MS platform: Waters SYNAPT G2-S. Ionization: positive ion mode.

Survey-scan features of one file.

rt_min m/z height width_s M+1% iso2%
1.69 414.269 1.6e2 19 - -
1.69 144.997 1.2e2 42 - -
1.69 249.938 8.4e1 14 - -
1.71 271.263 2.1e2 19 - -
1.71 197.989 1.9e2 23 - -
1.71 194.907 1.7e2 9 - -
1.71 158.971 1.5e2 40 - -
1.71 209.928 1.4e2 29 - -
1.71 313.902 1.0e2 23 - -
1.71 157.963 8.3e1 10 - -
1.73 232.928 1.0e2 8 - -
1.73 186.937 9.3e1 17 - -
1.73 212.965 8.6e1 9 - -
1.73 391.287 8.6e1 6 - -
1.73 114.091 8.6e1 8 - -
1.74 131.085 1.9e2 10 - -
1.74 172.956 1.2e2 15 - -
1.74 191.144 1.2e2 13 - -
1.74 183.932 1.2e2 26 - -
1.74 132.969 1.1e2 8 - -
1.74 245.078 1.1e2 13 - -
1.74 182.987 1.0e2 11 - -
1.74 436.339 8.5e1 14 - -
1.76 269.917 2.1e2 21 - -
1.76 309.937 1.7e2 36 - -
1.76 189.043 1.4e2 5 - -
1.76 194.929 1.3e2 15 - -
1.76 318.867 1.3e2 11 - -
1.76 273.890 1.2e2 10 - -
1.76 201.865 9.2e1 31 - -
1.78 259.895 1.7e2 9 - -
1.78 162.937 1.6e2 30 - -
1.78 177.957 1.4e2 11 - -
1.78 112.968 1.3e2 57 - -
1.78 154.933 1.2e2 70 - -
1.78 286.920 1.2e2 33 - -
1.78 193.906 1.2e2 6 - -
1.78 154.989 1.1e2 32 - -
1.81 189.945 1.5e2 12 - -
1.81 186.966 1.5e2 18 - -
1.81 276.903 1.4e2 9 - -
1.81 177.955 1.4e2 23 - -
1.81 155.154 1.2e2 12 - -
1.81 230.931 1.1e2 12 - -
1.81 224.926 1.1e2 16 - -
1.81 236.880 9.6e1 13 - -
1.81 189.936 8.8e1 22 - -
1.82 180.947 2.1e2 43 - -
1.82 275.887 1.5e2 22 - -
1.82 309.203 1.3e2 18 - -
1.82 171.978 1.3e2 22 - -
1.82 287.888 1.0e2 11 - -
1.82 210.950 1.0e2 25 - -
1.82 168.955 8.7e1 20 - -
1.84 140.952 1.7e2 15 - -
1.84 181.933 1.2e2 65 - -
1.84 272.878 1.1e2 11 - -
1.84 125.986 1.1e2 62 - -
1.84 282.222 1.1e2 14 - -
1.84 278.835 8.3e1 9 - -
1.86 139.982 3.2e2 15 - -
1.86 180.975 1.6e2 15 - -
1.86 318.052 1.4e2 28 - -
1.87 247.943 1.6e2 23 - -
1.87 190.996 1.2e2 12 - -
1.87 247.890 1.2e2 14 - -
1.87 124.956 1.0e2 22 - -
1.87 313.905 9.2e1 10 - -
1.87 223.907 8.8e1 41 - -
1.87 320.864 8.3e1 8 - -
1.89 296.905 1.3e2 35 - -
1.89 245.866 1.1e2 9 - -
1.89 189.984 8.7e1 13 - -
1.89 143.039 8.3e1 11 - -
1.91 178.909 1.7e2 39 - -
1.91 184.956 1.5e2 9 - -
1.91 191.143 1.2e2 32 - -
1.91 281.051 1.1e2 55 - -
1.91 244.093 1.1e2 19 - -
1.91 187.922 8.8e1 11 - -
1.91 330.851 8.3e1 9 - -
1.92 212.919 1.2e2 23 - -
1.92 132.004 1.2e2 41 - -
1.92 213.160 1.1e2 23 - -
1.92 232.931 9.3e1 7 - -
1.92 266.883 8.5e1 13 - -
1.95 256.893 2.0e2 14 - -
1.95 258.862 1.7e2 6 - -
1.95 273.891 1.5e2 11 - -
1.95 276.898 1.3e2 11 - -
1.97 195.121 1.1e2 23 - -
1.97 336.865 8.8e1 6 - -
1.99 391.283 1.5e2 28 - -
1.99 154.990 1.4e2 16 - -
1.99 184.958 1.3e2 30 - -
2.00 272.882 1.5e2 37 - -
2.00 232.927 1.2e2 12 - -
2.00 234.934 1.1e2 24 - -
2.00 228.893 9.3e1 12 - -
2.00 100.075 9.1e1 10 - -
2.00 279.160 8.4e1 13 - -
2.02 193.943 9.4e1 5 - -
2.02 334.874 9.2e1 9 - -
2.04 246.110 1.2e2 15 - -
2.04 296.842 1.2e2 22 - -
2.04 254.866 1.1e2 22 - -
2.04 167.019 9.1e1 12 - -
2.05 190.948 1.4e2 10 - -
2.05 193.909 1.2e2 16 - -
2.05 298.880 1.1e2 38 - -
2.05 212.965 1.1e2 5 - -
2.05 194.908 1.1e2 11 - -
2.05 285.874 1.0e2 28 - -
2.05 272.930 1.0e2 41 - -
2.05 202.932 8.6e1 5 - -
2.07 182.984 1.5e2 10 - -
2.07 194.941 1.1e2 22 - -
2.07 143.961 9.5e1 8 - -
2.07 181.933 8.8e1 6 - -
2.10 193.128 1.3e2 6 - -
2.10 172.976 1.1e2 39 - -
2.10 122.969 8.2e1 18 - -
2.12 138.972 1.7e2 28 - -
2.12 265.130 1.3e2 35 - -
2.12 264.897 1.2e2 16 - -
2.12 220.907 9.9e1 10 - -
2.12 270.910 9.3e1 14 - -
2.12 213.965 8.9e1 10 - -
2.12 243.886 8.8e1 14 - -
2.12 414.273 8.3e1 12 - -
2.13 352.194 1.8e2 6 - -
2.13 220.936 1.6e2 52 - -
2.13 249.942 9.8e1 15 - -
2.13 201.889 9.8e1 29 - -
2.13 143.997 8.9e1 17 - -
2.13 186.900 8.5e1 15 - -
2.15 114.961 1.5e2 12 - -
2.15 225.131 1.4e2 25 - -
2.15 173.930 1.3e2 9 - -
2.15 170.914 1.2e2 26 - -
2.15 131.086 1.2e2 10 - -
2.15 211.934 1.2e2 9 - -
2.15 282.221 1.2e2 24 - -
2.15 129.979 1.1e2 15 - -
2.15 256.261 8.4e1 6 - -
2.17 258.886 3.3e2 15 - -
2.17 189.961 1.8e2 14 - -
2.17 193.906 1.6e2 22 - -
2.17 248.966 1.6e2 81 - -
2.17 154.968 1.5e2 12 - -
2.17 158.977 1.3e2 28 - -
2.17 125.964 1.2e2 20 - -
2.17 203.903 1.0e2 11 - -
2.17 183.933 8.3e1 14 - -
2.18 168.954 1.1e2 44 - -
2.18 217.957 1.0e2 38 - -
2.20 287.889 1.2e2 31 - -
2.20 132.977 1.0e2 35 - -
2.20 277.873 9.9e1 13 - -
2.20 154.981 8.3e1 15 - -
2.22 264.872 1.5e2 17 - -
2.22 259.893 1.5e2 25 - -
2.22 209.927 1.3e2 17 - -
2.22 112.052 1.2e2 34 - -
2.22 278.903 1.0e2 11 - -
2.22 208.986 9.7e1 8 - -
2.25 213.892 1.6e2 11 - -
2.25 130.982 1.4e2 31 - -
2.25 232.945 1.3e2 43 - -
2.25 193.979 8.7e1 8 - -
2.26 190.946 2.1e2 16 - -
2.26 193.130 1.2e2 10 - -
2.26 172.953 1.1e2 42 - -
2.26 286.921 1.0e2 34 - -
2.26 165.983 9.0e1 38 - -
2.26 264.902 8.4e1 20 - -
2.26 259.871 8.2e1 20 - -
2.28 198.985 2.1e2 19 - -
2.28 183.913 1.8e2 24 - -
2.28 296.845 1.6e2 37 - -
2.28 276.907 1.4e2 24 - -
2.28 134.039 1.3e2 10 - -
2.28 160.917 1.2e2 47 - -
2.28 203.940 1.2e2 13 - -
2.28 203.107 1.1e2 13 - -
2.28 154.989 1.0e2 11 - -
2.30 138.972 1.4e2 7 - -
2.30 194.910 1.1e2 7 - -
2.30 230.957 1.0e2 28 - -
2.30 144.995 1.0e2 18 - -
2.30 175.131 1.0e2 16 - -
2.31 142.961 2.4e2 34 - -
2.31 141.936 1.4e2 77 - -
2.31 207.947 8.5e1 8 - -
2.33 267.951 2.0e2 56 - -
2.33 146.961 1.6e2 15 - -
2.33 209.929 1.2e2 6 - -
2.33 272.874 1.2e2 10 - -
2.35 141.071 1.4e2 21 - -
2.35 249.938 1.3e2 22 - -
